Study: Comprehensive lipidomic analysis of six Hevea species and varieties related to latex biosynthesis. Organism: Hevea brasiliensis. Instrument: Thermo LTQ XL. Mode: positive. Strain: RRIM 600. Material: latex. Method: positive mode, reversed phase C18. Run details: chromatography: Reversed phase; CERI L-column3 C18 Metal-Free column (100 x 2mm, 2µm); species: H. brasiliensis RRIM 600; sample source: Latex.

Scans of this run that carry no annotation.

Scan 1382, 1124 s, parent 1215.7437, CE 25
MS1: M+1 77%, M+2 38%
* ion 108.115: 2
* ion 130.829: 2
* ion 135.082: 5
* ion 311.996: 1
* ion 380.942: 1
* ion 454.418: 1
* ion 833.087: 2
* ion 837.113: 2
* ion 966.026: 1
* ion 1215.742: 100

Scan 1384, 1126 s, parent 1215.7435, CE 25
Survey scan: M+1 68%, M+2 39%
* ion 132.911: 2
* ion 135.083: 6
* ion 149.910: 2
* ion 244.741: 2
* ion 332.141: 2
* ion 399.977: 2
* ion 494.663: 2
* ion 532.391: 2
* ion 991.162: 2
* ion 1129.889: 3
* ion 1215.742: 100

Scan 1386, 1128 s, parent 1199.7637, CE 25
* ion 125.074: 6
* ion 423.430: 7
* ion 499.170: 8
* ion 508.259: 7
* ion 553.431: 7
* ion 564.229: 11
* ion 565.240: 10
* ion 625.967: 6
* ion 677.349: 7
* ion 678.358: 8
* ion 734.424: 9
* ion 1106.637: 8
* ion 1129.882: 13
* ion 1199.770: 100

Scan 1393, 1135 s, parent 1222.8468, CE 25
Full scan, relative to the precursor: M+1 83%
* ion 120.068: 13
* ion 408.140: 15
* ion 439.662: 13
* ion 626.254: 14
* ion 820.562: 14
* ion 820.663: 12
* ion 870.143: 17
* ion 907.329: 15
* ion 945.986: 16
* ion 1075.854: 18
* ion 1106.610: 20
* ion 1129.871: 29
* ion 1222.845: 100

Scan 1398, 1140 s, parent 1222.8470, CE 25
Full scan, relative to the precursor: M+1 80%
* ion 155.149: 48
* ion 368.653: 41
* ion 407.052: 52
* ion 418.129: 37
* ion 445.214: 42
* ion 464.296: 43
* ion 1098.408: 44
* ion 1146.650: 57
* ion 1222.849: 100

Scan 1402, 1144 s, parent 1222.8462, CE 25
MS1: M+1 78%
* ion 172.158: 38
* ion 427.078: 36
* ion 483.854: 36
* ion 677.994: 38
* ion 691.582: 39
* ion 722.581: 40
* ion 738.682: 35
* ion 1082.948: 40
* ion 1106.670: 60
* ion 1129.884: 45
* ion 1222.836: 100

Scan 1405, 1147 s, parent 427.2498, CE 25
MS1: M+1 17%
* ion 138.907: 6
* ion 187.846: 6
* ion 209.039: 5
* ion 232.063: 5
* ion 279.099: 6
* ion 289.060: 10
* ion 295.092: 7
* ion 313.990: 5
* ion 319.865: 5
* ion 337.902: 5
* ion 384.391: 6
* ion 427.251: 100

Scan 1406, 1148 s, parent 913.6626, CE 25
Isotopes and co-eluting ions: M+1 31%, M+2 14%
* ion 129.069: 14
* ion 196.247: 13
* ion 218.227: 14
* ion 229.154: 100
* ion 309.120: 84
* ion 363.822: 12
* ion 415.949: 17
* ion 516.091: 13
* ion 907.000: 16

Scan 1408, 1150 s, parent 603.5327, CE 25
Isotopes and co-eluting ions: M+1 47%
* ion 165.115: 3
* ion 204.215: 3
* ion 227.111: 3
* ion 267.087: 3
* ion 549.483: 3
* ion 601.514: 9
* ion 603.533: 100

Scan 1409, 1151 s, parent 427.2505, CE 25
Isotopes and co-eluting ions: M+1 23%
* ion 147.896: 5
* ion 174.002: 6
* ion 266.766: 6
* ion 285.109: 6
* ion 336.011: 5
* ion 393.775: 7
* ion 415.966: 6
* ion 420.073: 6
* ion 427.251: 100

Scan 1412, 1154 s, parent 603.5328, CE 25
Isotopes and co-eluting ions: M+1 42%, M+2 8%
* ion 106.951: 4
* ion 109.101: 6
* ion 123.097: 4
* ion 247.089: 4
* ion 307.079: 4
* ion 328.027: 4
* ion 452.943: 5
* ion 540.001: 4
* ion 601.514: 11
* ion 603.532: 100

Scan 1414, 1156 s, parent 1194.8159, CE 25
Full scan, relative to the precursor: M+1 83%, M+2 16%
* ion 288.792: 57
* ion 340.401: 56
* ion 350.225: 62
* ion 360.683: 61
* ion 565.189: 59
* ion 595.266: 55
* ion 607.495: 57
* ion 616.576: 69
* ion 713.158: 72
* ion 896.803: 66
* ion 998.042: 61
* ion 1128.239: 64
* ion 1129.930: 100
* ion 1184.512: 57

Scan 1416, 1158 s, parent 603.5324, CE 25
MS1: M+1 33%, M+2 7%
* ion 185.935: 4
* ion 202.104: 5
* ion 221.870: 5
* ion 265.187: 4
* ion 266.285: 5
* ion 339.948: 6
* ion 412.904: 5
* ion 430.034: 5
* ion 474.156: 6
* ion 481.356: 5
* ion 486.249: 5
* ion 519.224: 5
* ion 601.514: 17
* ion 603.532: 100

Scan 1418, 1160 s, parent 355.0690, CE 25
* ion 133.103: 10
* ion 138.843: 10
* ion 149.145: 10
* ion 152.934: 9
* ion 262.020: 10
* ion 285.008: 22
* ion 318.381: 9
* ion 336.873: 9
* ion 355.069: 100

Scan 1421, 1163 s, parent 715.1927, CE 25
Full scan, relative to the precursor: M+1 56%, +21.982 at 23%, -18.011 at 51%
* ion 121.028: 96
* ion 184.979: 17
* ion 249.768: 13
* ion 357.131: 19
* ion 374.220: 15
* ion 442.999: 15
* ion 473.155: 16
* ion 697.182: 100
* ion 702.940: 19
* ion 706.774: 19

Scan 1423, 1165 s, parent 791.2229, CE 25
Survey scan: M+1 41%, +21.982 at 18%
* ion 121.028: 88
* ion 139.041: 16
* ion 154.952: 16
* ion 188.874: 14
* ion 212.259: 21
* ion 213.054: 64
* ion 236.946: 14
* ion 273.310: 15
* ion 321.854: 19
* ion 567.814: 21
* ion 593.567: 15
* ion 672.478: 18
* ion 789.204: 21
* ion 791.222: 100

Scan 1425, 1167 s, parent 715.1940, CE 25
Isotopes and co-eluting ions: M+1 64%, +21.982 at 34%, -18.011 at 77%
* ion 121.028: 83
* ion 124.093: 16
* ion 228.933: 17
* ion 244.950: 15
* ion 297.920: 17
* ion 415.783: 15
* ion 427.056: 15
* ion 538.546: 15
* ion 624.363: 17
* ion 672.793: 14
* ion 675.812: 18
* ion 697.183: 100

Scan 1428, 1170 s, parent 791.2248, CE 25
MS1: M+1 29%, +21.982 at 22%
* ion 121.028: 70
* ion 184.072: 25
* ion 213.053: 48
* ion 307.003: 16
* ion 311.298: 14
* ion 433.461: 15
* ion 438.808: 13
* ion 791.222: 100

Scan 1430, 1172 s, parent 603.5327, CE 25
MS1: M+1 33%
* ion 109.101: 8
* ion 137.133: 10
* ion 511.942: 8
* ion 601.523: 14
* ion 603.532: 100

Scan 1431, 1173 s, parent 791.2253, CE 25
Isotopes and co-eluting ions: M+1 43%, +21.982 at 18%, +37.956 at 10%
* ion 121.028: 63
* ion 184.073: 100
* ion 185.077: 14
* ion 213.053: 29
* ion 322.187: 13
* ion 332.085: 12
* ion 413.503: 11
* ion 789.615: 33
* ion 791.218: 53

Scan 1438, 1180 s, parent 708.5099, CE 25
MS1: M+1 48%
* ion 495.265: 30
* ion 551.328: 48
* ion 607.390: 65
* ion 663.452: 100
* ion 708.510: 20

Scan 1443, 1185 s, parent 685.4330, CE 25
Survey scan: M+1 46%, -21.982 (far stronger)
* ion 685.089: 1
* ion 685.435: 100
* ion 685.679: 1

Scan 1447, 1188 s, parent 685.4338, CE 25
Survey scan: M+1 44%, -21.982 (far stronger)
* ion 685.435: 100

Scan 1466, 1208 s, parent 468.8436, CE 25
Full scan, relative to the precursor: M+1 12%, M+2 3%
* ion 104.083: 70
* ion 106.129: 100
* ion 111.923: 84
* ion 186.222: 95
* ion 220.232: 78

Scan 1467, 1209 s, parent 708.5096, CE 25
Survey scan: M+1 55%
* ion 495.265: 29
* ion 551.327: 50
* ion 607.389: 62
* ion 663.451: 100
* ion 708.508: 20

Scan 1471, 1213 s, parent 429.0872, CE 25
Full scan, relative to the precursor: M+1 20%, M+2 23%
* ion 164.863: 11
* ion 167.055: 20
* ion 219.788: 13
* ion 359.027: 70
* ion 419.083: 23
* ion 429.088: 100

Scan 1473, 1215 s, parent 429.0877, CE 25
* ion 163.802: 13
* ion 166.102: 12
* ion 232.074: 11
* ion 263.245: 11
* ion 359.026: 63
* ion 419.087: 28
* ion 429.088: 100

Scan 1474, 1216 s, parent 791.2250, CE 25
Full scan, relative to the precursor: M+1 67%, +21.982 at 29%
* ion 121.027: 100
* ion 213.053: 55
* ion 258.116: 15
* ion 391.330: 14
* ion 411.980: 15
* ion 424.672: 16
* ion 447.773: 15
* ion 449.548: 14
* ion 485.110: 15
* ion 525.774: 14
* ion 590.934: 14
* ion 697.168: 26
* ion 747.546: 18
* ion 791.221: 98

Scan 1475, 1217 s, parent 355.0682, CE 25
* ion 123.978: 13
* ion 223.765: 12
* ion 285.009: 22
* ion 295.889: 13
* ion 322.815: 13
* ion 344.299: 14
* ion 345.066: 19
* ion 355.069: 100

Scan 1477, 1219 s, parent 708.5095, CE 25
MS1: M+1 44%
* ion 495.263: 7
* ion 551.327: 20
* ion 607.390: 40
* ion 663.452: 100
* ion 706.464: 6
